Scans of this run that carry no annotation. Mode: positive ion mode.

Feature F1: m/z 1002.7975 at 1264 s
* [986.1047,1.00]
* [985.5009,0.47]
* [935.7136,0.32]
* [663.4661,0.19]
* [983.7916,0.19]
* [867.8154,0.17]
* [1000.8427,0.16]
* [933.7924,0.13]
* [903.7178,0.12]
* [982.9229,0.09]

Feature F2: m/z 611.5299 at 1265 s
* [415.3222,1.00]
* [329.3380,0.63]
* [285.2611,0.49]
* [133.0767,0.38]
* [177.1005,0.37]
* [265.3319,0.36]
* [523.3685,0.35]
* [567.5342,0.33]
* [221.2153,0.31]
* [309.3087,0.27]

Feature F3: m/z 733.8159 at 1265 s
* [453.3336,1.00]
* [357.3227,0.85]
* [339.4137,0.24]
* [454.4377,0.19]
* [435.4626,0.11]
* [355.3047,0.09]
* [635.5412,0.06]
* [715.5473,0.05]
* [173.0480,0.05]
* [731.6177,0.05]

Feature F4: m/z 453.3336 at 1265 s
* [173.0627,1.00]
* [355.2646,0.85]
* [99.1031,0.30]
* [155.1325,0.10]
* [435.4776,0.08]
* [169.1353,0.08]
* [113.0680,0.07]
* [183.1105,0.05]
* [337.4017,0.04]
* [211.2440,0.04]

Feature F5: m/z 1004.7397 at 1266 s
* [985.9075,1.00]
* [986.9223,0.60]
* [987.9939,0.52]
* [385.2936,0.11]
* [793.4898,0.07]
* [425.4957,0.07]
* [371.2802,0.06]
* [217.2446,0.06]
* [681.8156,0.06]
* [613.6622,0.06]

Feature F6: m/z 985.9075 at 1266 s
* [887.9321,1.00]
* [889.3438,0.62]
* [653.9052,0.49]
* [521.2032,0.48]
* [695.7745,0.46]
* [749.8831,0.44]
* [519.8270,0.41]
* [655.6321,0.36]
* [489.5439,0.32]
* [533.6244,0.32]

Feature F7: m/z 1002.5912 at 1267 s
* [985.9788,1.00]
* [935.5862,0.25]
* [663.5266,0.20]
* [985.2963,0.16]
* [984.0141,0.15]
* [1000.7907,0.12]
* [867.7275,0.12]
* [999.9557,0.09]
* [933.7057,0.08]
* [903.9177,0.08]

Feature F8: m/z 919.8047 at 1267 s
* [821.8087,1.00]
* [397.4688,0.31]
* [799.6388,0.28]
* [589.7697,0.22]
* [657.6722,0.21]
* [699.7884,0.20]
* [505.5419,0.19]
* [807.6006,0.19]
* [587.7562,0.19]
* [629.8277,0.18]

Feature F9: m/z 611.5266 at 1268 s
* [415.3148,1.00]
* [329.2256,0.66]
* [285.3146,0.58]
* [523.4258,0.44]
* [177.2052,0.39]
* [567.5253,0.39]
* [133.1725,0.33]
* [265.2964,0.31]
* [309.3255,0.31]
* [221.1911,0.22]

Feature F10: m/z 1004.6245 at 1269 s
* [985.8361,1.00]
* [986.8654,0.59]
* [987.9924,0.22]
* [903.8248,0.08]
* [935.6197,0.07]
* [385.4454,0.07]
* [889.8015,0.06]
* [217.2147,0.06]
* [681.7783,0.06]
* [888.9344,0.05]

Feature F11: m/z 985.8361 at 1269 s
* [888.0769,1.00]
* [889.0967,0.89]
* [559.8751,0.60]
* [656.0324,0.53]
* [477.5282,0.47]
* [723.4896,0.42]
* [903.8553,0.40]
* [835.8085,0.37]
* [765.7207,0.35]
* [603.4447,0.32]

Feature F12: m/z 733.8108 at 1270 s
* [453.3928,1.00]
* [357.3165,0.71]
* [339.2737,0.28]
* [454.4268,0.21]
* [358.4387,0.13]
* [435.5035,0.11]
* [355.3146,0.08]
* [173.1434,0.05]
* [715.4891,0.05]
* [635.5590,0.04]

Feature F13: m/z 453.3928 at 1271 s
* [173.1292,1.00]
* [355.2814,0.78]
* [99.1099,0.27]
* [356.3925,0.20]
* [141.0675,0.11]
* [183.1455,0.09]
* [153.1852,0.08]
* [139.1779,0.07]
* [155.0636,0.07]
* [169.1548,0.05]

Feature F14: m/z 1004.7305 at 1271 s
* [985.8561,1.00]
* [986.9412,0.59]
* [987.9382,0.38]
* [903.7923,0.08]
* [357.3489,0.07]
* [425.4042,0.07]
* [935.6487,0.07]
* [589.5899,0.07]
* [793.7258,0.06]
* [371.3408,0.06]

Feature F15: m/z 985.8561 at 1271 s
* [887.8475,1.00]
* [888.8962,0.67]
* [667.7435,0.44]
* [749.5110,0.25]
* [904.7447,0.24]
* [571.5874,0.24]
* [767.6391,0.23]
* [447.2800,0.21]
* [847.1061,0.20]
* [640.9924,0.20]

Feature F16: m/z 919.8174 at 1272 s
* [821.8843,1.00]
* [589.6373,0.49]
* [657.7338,0.36]
* [561.4805,0.35]
* [697.8073,0.28]
* [397.3736,0.28]
* [671.7065,0.28]
* [601.8033,0.27]
* [631.4594,0.26]
* [603.7662,0.24]

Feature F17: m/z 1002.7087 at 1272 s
* [985.9532,1.00]
* [663.5400,0.13]
* [935.6461,0.12]
* [982.7064,0.07]
* [1000.6359,0.07]
* [903.9389,0.06]
* [935.0029,0.05]
* [613.6696,0.05]
* [983.8810,0.05]
* [888.0217,0.05]

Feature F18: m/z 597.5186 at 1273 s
* [415.3747,1.00]
* [315.2091,0.44]
* [133.1561,0.37]
* [271.2007,0.36]
* [509.4367,0.35]
* [177.1432,0.34]
* [553.4380,0.28]
* [265.2217,0.28]
* [221.1042,0.26]
* [309.2551,0.25]

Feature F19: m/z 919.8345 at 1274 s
* [822.0136,1.00]
* [589.6666,0.41]
* [697.7628,0.25]
* [657.6413,0.24]
* [601.6736,0.23]
* [671.5669,0.19]
* [547.6971,0.18]
* [669.5770,0.18]
* [559.6855,0.17]
* [561.5181,0.17]

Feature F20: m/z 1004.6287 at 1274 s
* [985.9895,1.00]
* [986.8977,0.56]
* [988.0065,0.25]
* [453.3133,0.08]
* [449.3782,0.07]
* [889.7825,0.06]
* [681.7404,0.06]
* [888.0223,0.06]
* [903.8879,0.06]
* [385.3282,0.06]

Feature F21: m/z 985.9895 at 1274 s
* [887.8491,1.00]
* [889.4275,0.88]
* [545.6897,0.49]
* [749.6441,0.43]
* [833.8026,0.42]
* [875.6602,0.41]
* [755.8085,0.39]
* [929.9785,0.37]
* [723.8420,0.34]
* [586.0900,0.31]

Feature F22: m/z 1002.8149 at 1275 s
* [985.9799,1.00]
* [1000.7442,0.11]
* [663.4389,0.11]
* [935.7989,0.10]
* [681.7872,0.06]
* [903.8799,0.06]
* [982.8869,0.05]
* [655.7179,0.05]
* [667.7358,0.05]
* [983.7264,0.05]

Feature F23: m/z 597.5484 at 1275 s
* [415.3189,1.00]
* [315.2166,0.54]
* [271.2297,0.33]
* [509.4868,0.28]
* [553.5103,0.28]
* [265.2410,0.26]
* [309.3440,0.26]
* [221.2195,0.23]
* [416.4495,0.13]
* [353.2983,0.13]

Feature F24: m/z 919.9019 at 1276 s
* [821.9509,1.00]
* [657.5809,0.49]
* [697.8304,0.48]
* [615.7215,0.46]
* [357.3643,0.44]
* [671.6537,0.44]
* [699.7621,0.43]
* [397.3718,0.41]
* [725.6868,0.40]
* [521.6131,0.39]

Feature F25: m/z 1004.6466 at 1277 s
* [985.8743,1.00]
* [986.8829,0.65]
* [988.0583,0.14]
* [903.8957,0.08]
* [425.3713,0.07]
* [385.3774,0.07]
* [453.3084,0.06]
* [887.9751,0.05]
* [231.2874,0.05]
* [589.6241,0.05]

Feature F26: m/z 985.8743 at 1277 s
* [888.0472,1.00]
* [889.8367,0.47]
* [613.7416,0.41]
* [876.2771,0.33]
* [888.8741,0.33]
* [655.6590,0.23]
* [713.8229,0.23]
* [821.8026,0.22]
* [639.5320,0.22]
* [217.0921,0.21]

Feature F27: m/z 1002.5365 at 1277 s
* [986.0040,1.00]
* [663.5052,0.17]
* [935.7618,0.15]
* [1000.8794,0.12]
* [984.3214,0.09]
* [999.8330,0.08]
* [983.4911,0.07]
* [903.8508,0.07]
* [982.4219,0.06]
* [613.7760,0.06]

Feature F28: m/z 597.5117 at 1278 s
* [415.2715,1.00]
* [315.2150,0.46]
* [271.2776,0.34]
* [509.4773,0.33]
* [133.1686,0.31]
* [177.1581,0.30]
* [265.2053,0.27]
* [553.5569,0.26]
* [221.1502,0.19]
* [309.2368,0.18]

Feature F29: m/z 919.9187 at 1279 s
* [821.9316,1.00]
* [547.6193,0.26]
* [603.6630,0.23]
* [837.7871,0.23]
* [899.8735,0.22]
* [739.8221,0.22]
* [535.4752,0.20]
* [629.8374,0.20]
* [725.7476,0.19]
* [521.6723,0.19]

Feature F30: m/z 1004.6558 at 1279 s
* [985.8511,1.00]
* [986.8737,0.71]
* [987.9565,0.31]
* [425.2650,0.09]
* [835.7188,0.08]
* [903.8682,0.08]
* [385.3142,0.07]
* [645.5414,0.06]
* [399.2150,0.06]
* [357.3165,0.06]

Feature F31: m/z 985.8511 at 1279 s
* [887.9501,1.00]
* [888.9656,0.77]
* [613.5811,0.55]
* [864.0355,0.50]
* [903.7636,0.42]
* [835.7722,0.39]
* [861.9153,0.38]
* [781.8190,0.35]
* [517.5555,0.33]
* [655.6389,0.33]

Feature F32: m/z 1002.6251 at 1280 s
* [985.8990,1.00]
* [935.8233,0.13]
* [663.5245,0.12]
* [1000.3378,0.08]
* [983.7010,0.08]
* [903.9932,0.07]
* [1001.0259,0.06]
* [723.8243,0.06]
* [545.5209,0.06]
* [681.7055,0.05]

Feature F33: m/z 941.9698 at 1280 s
* [939.9031,1.00]
* [922.8709,0.34]
* [923.8519,0.31]
* [924.9468,0.23]
* [843.9244,0.21]
* [921.9480,0.18]
* [939.2913,0.12]
* [844.8603,0.08]
* [925.9202,0.07]
* [921.1093,0.04]

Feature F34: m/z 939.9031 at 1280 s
* [923.9436,1.00]
* [921.9166,0.72]
* [841.8929,0.44]
* [843.8143,0.32]
* [922.9509,0.28]
* [475.5345,0.15]
* [611.7344,0.11]
* [667.6202,0.08]
* [395.3411,0.07]
* [679.6100,0.07]

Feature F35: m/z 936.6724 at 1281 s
* [919.9089,1.00]
* [917.7632,0.11]
* [918.9666,0.11]
* [589.6492,0.04]
* [561.5916,0.04]
* [657.6500,0.04]
* [629.6257,0.04]
* [615.7597,0.04]
* [385.3170,0.04]
* [453.4386,0.04]

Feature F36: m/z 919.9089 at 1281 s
* [822.0784,1.00]
* [699.7556,0.55]
* [521.6870,0.43]
* [837.3260,0.40]
* [587.6916,0.35]
* [697.8107,0.31]
* [385.4326,0.27]
* [615.7158,0.25]
* [505.6576,0.23]
* [589.6861,0.21]

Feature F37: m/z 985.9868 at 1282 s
* [887.9322,1.00]
* [888.9180,0.67]
* [489.4310,0.45]
* [889.7894,0.38]
* [903.7302,0.37]
* [493.3499,0.34]
* [669.7029,0.33]
* [585.6160,0.30]
* [519.6543,0.30]
* [749.9952,0.29]

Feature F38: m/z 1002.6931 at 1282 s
* [985.9142,1.00]
* [663.6047,0.14]
* [935.6225,0.12]
* [983.8508,0.10]
* [903.9196,0.09]
* [1000.8207,0.08]
* [613.6235,0.06]
* [357.3240,0.05]
* [425.3412,0.05]
* [835.8696,0.05]

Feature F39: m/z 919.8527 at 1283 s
* [821.9281,1.00]
* [917.8279,0.51]
* [813.5534,0.51]
* [799.4733,0.49]
* [725.5942,0.37]
* [697.6512,0.31]
* [767.8566,0.31]
* [629.6851,0.30]
* [397.4677,0.30]
* [409.4243,0.28]

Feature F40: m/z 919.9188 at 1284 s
* [821.9631,1.00]
* [657.7614,0.35]
* [671.6213,0.33]
* [589.6473,0.32]
* [683.7464,0.31]
* [397.4003,0.31]
* [725.7115,0.30]
* [465.4058,0.30]
* [587.5737,0.28]
* [809.7536,0.27]

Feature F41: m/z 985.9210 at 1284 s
* [888.0587,1.00]
* [749.6805,0.62]
* [697.4189,0.46]
* [385.2719,0.43]
* [903.6472,0.34]
* [889.0494,0.31]
* [503.5435,0.30]
* [861.7125,0.30]
* [966.7552,0.29]
* [735.5954,0.27]

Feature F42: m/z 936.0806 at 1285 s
* [919.9258,1.00]
* [917.8987,0.34]
* [919.0443,0.13]
* [821.8434,0.05]
* [385.4659,0.05]
* [615.7503,0.05]
* [425.3930,0.05]
* [453.3720,0.05]
* [521.5949,0.05]
* [589.6644,0.04]

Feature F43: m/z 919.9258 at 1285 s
* [821.8546,1.00]
* [813.5777,0.48]
* [819.9391,0.26]
* [699.8350,0.24]
* [411.5036,0.24]
* [671.5193,0.22]
* [519.3394,0.22]
* [575.5679,0.19]
* [697.7799,0.18]
* [627.8364,0.18]

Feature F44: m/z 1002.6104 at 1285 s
* [985.9822,1.00]
* [663.5750,0.17]
* [1000.9045,0.13]
* [935.6643,0.10]
* [903.8088,0.09]
* [984.9227,0.08]
* [1000.0255,0.07]
* [982.9096,0.07]
* [983.7834,0.06]
* [423.4604,0.06]

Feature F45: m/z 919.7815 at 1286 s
* [821.9924,1.00]
* [683.6469,0.41]
* [425.4254,0.28]
* [547.6432,0.25]
* [397.4291,0.24]
* [587.7503,0.23]
* [589.6426,0.23]
* [427.3780,0.22]
* [521.6417,0.21]
* [613.5765,0.21]

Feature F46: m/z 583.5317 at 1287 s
* [415.4554,1.00]
* [301.2597,0.62]
* [257.2732,0.50]
* [177.1183,0.48]
* [133.0662,0.43]
* [539.5100,0.35]
* [495.4413,0.34]
* [309.2151,0.27]
* [265.1732,0.27]
* [221.2226,0.22]

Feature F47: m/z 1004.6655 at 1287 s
* [985.9183,1.00]
* [986.8853,0.54]
* [987.8897,0.12]
* [903.7431,0.09]
* [385.2650,0.07]
* [1001.8658,0.06]
* [793.6965,0.06]
* [887.9918,0.06]
* [889.7791,0.05]
* [613.7762,0.05]

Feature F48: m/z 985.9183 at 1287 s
* [887.8060,1.00]
* [875.8380,0.81]
* [681.7192,0.60]
* [695.6558,0.57]
* [519.3229,0.51]
* [793.9347,0.50]
* [767.8325,0.49]
* [739.2338,0.48]
* [723.8472,0.47]
* [475.5006,0.45]

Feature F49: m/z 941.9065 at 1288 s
* [941.8987,1.00]
* [939.9313,0.70]
* [922.9870,0.19]
* [923.9283,0.14]
* [922.0837,0.12]
* [924.8530,0.10]
* [843.9285,0.09]
* [844.9372,0.04]
* [841.8749,0.02]
* [895.5914,0.02]

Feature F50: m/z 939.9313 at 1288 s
* [841.9218,1.00]
* [921.9203,0.95]
* [924.1164,0.59]
* [843.9338,0.46]
* [923.0864,0.45]
* [842.9512,0.25]
* [531.6272,0.23]
* [861.2049,0.14]
* [921.2888,0.13]
* [475.4990,0.09]

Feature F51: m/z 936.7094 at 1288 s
* [919.9138,1.00]
* [917.7615,0.15]
* [919.0309,0.15]
* [589.6252,0.05]
* [837.8444,0.05]
* [425.3758,0.05]
* [657.6920,0.04]
* [357.4076,0.04]
* [561.7160,0.04]
* [385.3161,0.04]

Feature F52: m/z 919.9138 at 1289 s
* [821.9448,1.00]
* [917.9155,0.52]
* [657.7198,0.38]
* [589.5846,0.30]
* [601.4730,0.30]
* [493.3984,0.25]
* [671.5919,0.24]
* [683.9872,0.24]
* [725.6785,0.23]
* [615.5800,0.23]

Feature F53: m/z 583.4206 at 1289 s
* [415.2806,1.00]
* [301.2136,0.59]
* [257.2150,0.56]
* [495.5247,0.46]
* [539.5344,0.38]
* [133.1769,0.35]
* [265.2733,0.33]
* [309.2759,0.26]
* [221.1803,0.22]
* [353.3584,0.21]

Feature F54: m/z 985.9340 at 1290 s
* [888.0674,1.00]
* [889.1643,0.42]
* [495.4756,0.42]
* [889.9321,0.40]
* [425.4591,0.38]
* [739.7680,0.38]
* [655.6566,0.38]
* [531.5130,0.36]
* [765.0193,0.33]
* [807.8568,0.32]

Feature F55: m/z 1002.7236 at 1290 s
* [985.9277,1.00]
* [1001.0070,0.15]
* [663.4794,0.15]
* [983.8366,0.10]
* [887.9759,0.09]
* [886.0828,0.09]
* [903.7767,0.08]
* [935.7373,0.07]
* [357.3143,0.06]
* [385.3519,0.06]

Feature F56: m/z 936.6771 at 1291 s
* [919.8876,1.00]
* [919.1035,0.23]
* [917.8902,0.17]
* [837.7033,0.07]
* [657.8309,0.06]
* [821.8463,0.05]
* [425.4786,0.05]
* [629.7736,0.05]
* [385.4505,0.05]
* [563.4749,0.05]

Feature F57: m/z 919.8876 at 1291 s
* [821.8572,1.00]
* [615.8962,0.38]
* [589.6248,0.37]
* [837.8848,0.34]
* [657.7383,0.32]
* [683.6727,0.32]
* [918.0049,0.32]
* [587.7256,0.31]
* [697.6262,0.29]
* [535.5381,0.29]

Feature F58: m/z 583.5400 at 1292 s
* [415.3143,1.00]
* [301.1843,0.65]
* [257.2953,0.51]
* [177.1707,0.42]
* [495.4677,0.41]
* [133.0855,0.39]
* [265.2248,0.32]
* [309.2554,0.30]
* [539.4849,0.29]
* [221.1872,0.25]

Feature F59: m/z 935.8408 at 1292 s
* [919.8193,1.00]
* [917.9448,0.95]
* [918.9461,0.39]
* [917.2825,0.13]
* [385.4359,0.08]
* [657.6902,0.07]
* [699.6172,0.07]
* [357.3687,0.07]
* [835.7307,0.07]
* [671.7097,0.07]

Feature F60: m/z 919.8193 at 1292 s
* [917.7888,1.00]
* [819.7564,0.95]
* [821.9641,0.65]
* [820.7631,0.55]
* [900.6318,0.51]
* [800.5730,0.49]
* [521.6807,0.48]
* [587.7534,0.40]
* [799.4808,0.38]
* [625.5518,0.35]

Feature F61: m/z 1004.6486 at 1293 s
* [985.9216,1.00]
* [986.9697,0.59]
* [987.9927,0.18]
* [887.8564,0.10]
* [985.2422,0.10]
* [681.7520,0.08]
* [385.3600,0.08]
* [1001.8172,0.07]
* [793.6995,0.06]
* [453.4578,0.06]

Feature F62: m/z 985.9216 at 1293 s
* [888.0458,1.00]
* [889.0999,0.56]
* [587.2830,0.42]
* [439.3799,0.39]
* [791.7067,0.38]
* [533.5132,0.36]
* [681.8674,0.34]
* [625.9102,0.34]
* [821.7217,0.28]
* [599.7136,0.28]

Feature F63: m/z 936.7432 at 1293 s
* [919.8394,1.00]
* [919.0223,0.19]
* [917.8956,0.14]
* [837.8064,0.05]
* [561.5259,0.05]
* [657.6787,0.05]
* [589.5067,0.04]
* [425.5109,0.04]
* [493.5019,0.04]
* [725.7482,0.04]

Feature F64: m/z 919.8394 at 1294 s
* [821.9674,1.00]
* [589.5413,0.40]
* [615.7011,0.36]
* [629.6774,0.33]
* [917.9465,0.31]
* [533.5347,0.31]
* [451.3805,0.31]
* [683.4696,0.30]
* [357.3355,0.27]
* [423.4731,0.24]

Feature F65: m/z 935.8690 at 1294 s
* [919.9028,1.00]
* [917.8013,0.70]
* [919.0110,0.33]
* [425.3771,0.08]
* [385.3660,0.06]
* [521.5896,0.06]
* [725.5777,0.05]
* [357.1942,0.05]
* [933.6747,0.05]
* [493.3880,0.05]

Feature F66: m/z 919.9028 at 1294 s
* [821.9549,1.00]
* [799.5331,0.66]
* [917.8834,0.61]
* [585.5330,0.46]
* [819.8517,0.43]
* [837.8747,0.38]
* [589.5479,0.38]
* [697.8015,0.36]
* [463.3498,0.35]
* [793.8448,0.35]

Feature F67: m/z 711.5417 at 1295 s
* [459.3387,1.00]
* [385.2348,0.74]
* [341.3019,0.57]
* [623.5405,0.44]
* [309.2794,0.41]
* [667.5540,0.40]
* [177.2113,0.37]
* [265.3188,0.33]
* [221.2381,0.29]
* [353.1992,0.22]

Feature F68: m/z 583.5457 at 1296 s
* [415.3232,1.00]
* [301.2834,0.57]
* [133.0999,0.41]
* [257.2418,0.41]
* [177.1540,0.41]
* [495.4366,0.37]
* [227.2363,0.36]
* [539.4804,0.33]
* [221.0822,0.27]
* [265.1806,0.26]

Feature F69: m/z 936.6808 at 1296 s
* [919.8841,1.00]
* [917.8611,0.27]
* [918.9974,0.20]
* [821.9621,0.06]
* [657.7021,0.06]
* [725.7318,0.06]
* [837.8746,0.05]
* [385.3562,0.05]
* [425.4049,0.05]
* [589.5521,0.05]

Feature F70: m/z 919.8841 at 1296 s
* [821.7896,1.00]
* [657.8395,0.39]
* [837.8847,0.39]
* [725.7928,0.27]
* [629.6754,0.27]
* [587.5013,0.25]
* [561.5540,0.23]
* [683.7777,0.22]
* [615.5667,0.21]
* [599.7938,0.21]

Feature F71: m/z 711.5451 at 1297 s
* [459.3171,1.00]
* [385.3556,0.72]
* [341.4051,0.58]
* [623.5266,0.58]
* [667.5515,0.42]
* [309.2703,0.38]
* [177.1793,0.38]
* [265.2451,0.37]
* [221.1431,0.33]
* [353.3578,0.27]

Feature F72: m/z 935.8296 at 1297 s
* [917.8096,1.00]
* [919.8453,0.71]
* [918.8361,0.35]
* [493.3829,0.06]
* [835.8026,0.06]
* [657.7112,0.06]
* [821.8976,0.06]
* [589.5157,0.06]
* [521.5695,0.05]
* [629.5509,0.05]

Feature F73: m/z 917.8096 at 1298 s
* [819.9395,1.00]
* [821.7377,0.92]
* [625.4086,0.70]
* [799.6675,0.67]
* [545.4174,0.58]
* [507.3224,0.57]
* [587.6393,0.57]
* [615.1535,0.57]
* [767.8146,0.56]
* [627.7936,0.52]

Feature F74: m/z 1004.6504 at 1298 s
* [985.9011,1.00]
* [986.9592,0.66]
* [988.0303,0.18]
* [903.9839,0.08]
* [887.9042,0.08]
* [385.3243,0.07]
* [1001.9835,0.07]
* [453.2709,0.06]
* [397.3300,0.06]
* [357.3779,0.06]

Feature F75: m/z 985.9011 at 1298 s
* [887.9568,1.00]
* [903.9788,0.38]
* [449.4499,0.33]
* [681.7864,0.26]
* [890.0098,0.25]
* [875.8574,0.24]
* [888.9835,0.24]
* [950.0346,0.23]
* [681.1068,0.22]
* [721.9613,0.21]

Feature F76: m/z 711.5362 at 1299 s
* [459.3674,1.00]
* [341.3813,0.69]
* [385.3398,0.68]
* [623.4528,0.45]
* [265.1884,0.40]
* [667.5351,0.39]
* [309.3690,0.37]
* [177.1672,0.34]
* [353.3890,0.26]
* [221.1768,0.26]

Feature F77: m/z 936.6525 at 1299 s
* [919.8655,1.00]
* [919.0644,0.27]
* [917.8657,0.26]
* [837.7851,0.07]
* [589.6108,0.06]
* [385.3286,0.06]
* [615.8352,0.06]
* [493.4486,0.06]
* [822.0113,0.05]
* [657.6359,0.05]

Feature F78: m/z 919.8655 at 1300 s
* [821.8116,1.00]
* [589.6044,0.30]
* [629.5396,0.29]
* [725.6503,0.26]
* [601.7999,0.26]
* [521.4579,0.23]
* [655.6199,0.23]
* [519.5152,0.23]
* [739.7634,0.22]
* [793.6616,0.22]

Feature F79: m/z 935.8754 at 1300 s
* [919.9210,1.00]
* [917.7535,0.93]
* [918.7896,0.39]
* [425.2371,0.08]
* [385.4329,0.08]
* [819.9995,0.08]
* [589.5620,0.08]
* [521.5240,0.07]
* [713.6444,0.07]
* [519.6671,0.07]

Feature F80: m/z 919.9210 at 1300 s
* [917.9863,1.00]
* [822.0295,0.45]
* [819.9377,0.42]
* [799.5759,0.41]
* [521.6173,0.40]
* [625.6667,0.34]
* [587.6456,0.31]
* [800.6312,0.30]
* [603.6519,0.28]
* [900.0203,0.27]

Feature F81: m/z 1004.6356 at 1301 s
* [985.9724,1.00]
* [986.9776,0.63]
* [988.0215,0.16]
* [985.3645,0.11]
* [887.8906,0.11]
* [905.0168,0.08]
* [1002.8469,0.07]
* [1001.7913,0.07]
* [371.2690,0.06]
* [681.8134,0.06]

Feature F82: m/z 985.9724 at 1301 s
* [887.9644,1.00]
* [889.8176,0.95]
* [888.9602,0.95]
* [983.7124,0.64]
* [724.9933,0.63]
* [451.2172,0.62]
* [654.9472,0.58]
* [835.8950,0.57]
* [371.2422,0.56]
* [681.8130,0.54]

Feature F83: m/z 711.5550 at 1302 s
* [459.3432,1.00]
* [385.3812,0.81]
* [341.3165,0.58]
* [623.5112,0.45]
* [667.5505,0.40]
* [177.1462,0.39]
* [265.1891,0.32]
* [309.2643,0.31]
* [221.0501,0.29]
* [353.3772,0.27]

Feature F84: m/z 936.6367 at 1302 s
* [919.8059,1.00]
* [917.8917,0.24]
* [918.8469,0.14]
* [425.4113,0.05]
* [657.6773,0.05]
* [589.7531,0.05]
* [821.9799,0.04]
* [837.9089,0.04]
* [397.4706,0.04]
* [521.5059,0.04]

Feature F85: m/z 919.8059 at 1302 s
* [821.9596,1.00]
* [629.6240,0.44]
* [820.0771,0.31]
* [917.8591,0.29]
* [451.4890,0.27]
* [547.4396,0.25]
* [807.8996,0.25]
* [725.6492,0.25]
* [589.5895,0.24]
* [521.5289,0.23]

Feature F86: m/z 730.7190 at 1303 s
* [711.6357,1.00]
* [712.5705,0.41]
* [713.5869,0.11]
* [459.4163,0.06]
* [385.3501,0.04]
* [341.3269,0.04]
* [309.3303,0.03]
* [265.1966,0.02]
* [353.2913,0.02]
* [623.4731,0.02]

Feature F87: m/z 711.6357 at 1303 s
* [459.3943,1.00]
* [385.2940,0.71]
* [341.2829,0.68]
* [667.5740,0.42]
* [177.1943,0.42]
* [623.4880,0.41]
* [265.2471,0.33]
* [309.2499,0.33]
* [221.2460,0.24]
* [353.2864,0.21]

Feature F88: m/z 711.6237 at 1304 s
* [459.2787,1.00]
* [385.2210,0.76]
* [341.3313,0.66]
* [623.5896,0.43]
* [667.4991,0.42]
* [177.1338,0.34]
* [309.3169,0.32]
* [265.2411,0.31]
* [353.2462,0.29]
* [221.2528,0.24]

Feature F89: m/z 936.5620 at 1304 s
* [919.9521,1.00]
* [917.8865,0.31]
* [919.0499,0.27]
* [589.4628,0.07]
* [713.6556,0.06]
* [657.7769,0.06]
* [521.5108,0.05]
* [425.4998,0.05]
* [837.3370,0.05]
* [629.6666,0.05]

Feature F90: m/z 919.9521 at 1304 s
* [822.0087,1.00]
* [820.0046,0.44]
* [589.4987,0.44]
* [601.7574,0.38]
* [657.5035,0.38]
* [561.6655,0.34]
* [615.7566,0.34]
* [725.5820,0.33]
* [837.8681,0.33]
* [425.5032,0.33]

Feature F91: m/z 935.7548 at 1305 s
* [917.7758,1.00]
* [919.8794,0.29]
* [918.8282,0.25]
* [819.8625,0.08]
* [933.3946,0.06]
* [385.3978,0.06]
* [425.3853,0.05]
* [453.3768,0.05]
* [867.6949,0.04]
* [835.7488,0.04]

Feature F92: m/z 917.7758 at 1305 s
* [820.0391,1.00]
* [821.9474,0.77]
* [585.5600,0.66]
* [725.8627,0.53]
* [835.7322,0.47]
* [899.7510,0.45]
* [898.9372,0.43]
* [655.6071,0.41]
* [613.7941,0.40]
* [533.3150,0.39]

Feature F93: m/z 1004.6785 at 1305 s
* [985.8931,1.00]
* [986.8271,0.74]
* [988.0184,0.24]
* [984.9984,0.12]
* [1001.9653,0.11]
* [888.0278,0.09]
* [903.8513,0.08]
* [681.8409,0.07]
* [385.2719,0.07]
* [888.9299,0.06]

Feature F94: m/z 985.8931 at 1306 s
* [887.9329,1.00]
* [889.0571,0.62]
* [929.9965,0.43]
* [890.0663,0.38]
* [903.8670,0.37]
* [793.8676,0.36]
* [835.9260,0.34]
* [369.4421,0.32]
* [627.8231,0.32]
* [901.8506,0.31]

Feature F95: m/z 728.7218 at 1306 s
* [711.6311,1.00]
* [712.6044,0.39]
* [709.5233,0.11]
* [710.7055,0.07]
* [459.3574,0.07]
* [385.3326,0.05]
* [341.3889,0.04]
* [309.2773,0.04]
* [265.2551,0.03]
* [623.6227,0.03]

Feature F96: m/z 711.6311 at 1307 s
* [459.3460,1.00]
* [385.2733,0.57]
* [341.3275,0.53]
* [667.6341,0.40]
* [177.1912,0.36]
* [309.3089,0.29]
* [623.5919,0.29]
* [265.2297,0.28]
* [221.2121,0.25]
* [353.3589,0.19]

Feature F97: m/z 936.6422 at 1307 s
* [919.8305,1.00]
* [918.9427,0.22]
* [917.9050,0.17]
* [657.5330,0.06]
* [425.3105,0.05]
* [521.4223,0.05]
* [385.4067,0.05]
* [589.6344,0.04]
* [453.4686,0.04]
* [837.8887,0.04]

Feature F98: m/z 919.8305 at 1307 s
* [821.8605,1.00]
* [917.8420,0.87]
* [725.6097,0.60]
* [657.8564,0.53]
* [683.6351,0.52]
* [535.6311,0.50]
* [655.7215,0.47]
* [453.4621,0.43]
* [823.8962,0.42]
* [669.7869,0.40]

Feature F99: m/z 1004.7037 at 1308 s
* [985.9977,1.00]
* [986.9446,0.59]
* [987.9897,0.20]
* [887.9338,0.09]
* [1002.8276,0.08]
* [903.9734,0.07]
* [1001.8338,0.07]
* [888.9878,0.06]
* [385.3826,0.06]
* [521.2409,0.06]

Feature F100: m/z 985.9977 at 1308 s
* [613.7065,1.00]
* [985.9922,1.00]
* [887.8950,0.83]
* [397.4100,0.73]
* [835.7070,0.66]
* [599.7440,0.60]
* [888.9437,0.59]
* [793.8276,0.58]
* [709.8890,0.58]
* [517.7919,0.55]

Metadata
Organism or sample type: Halalkaliarchaeum desulfuricum
MS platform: LTQ XL
Setting: hypersaline lake isolate
Material: archaeal biomass lipid extract
Data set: Lipidome of archaea From Hypersaline Lakes2
MassIVE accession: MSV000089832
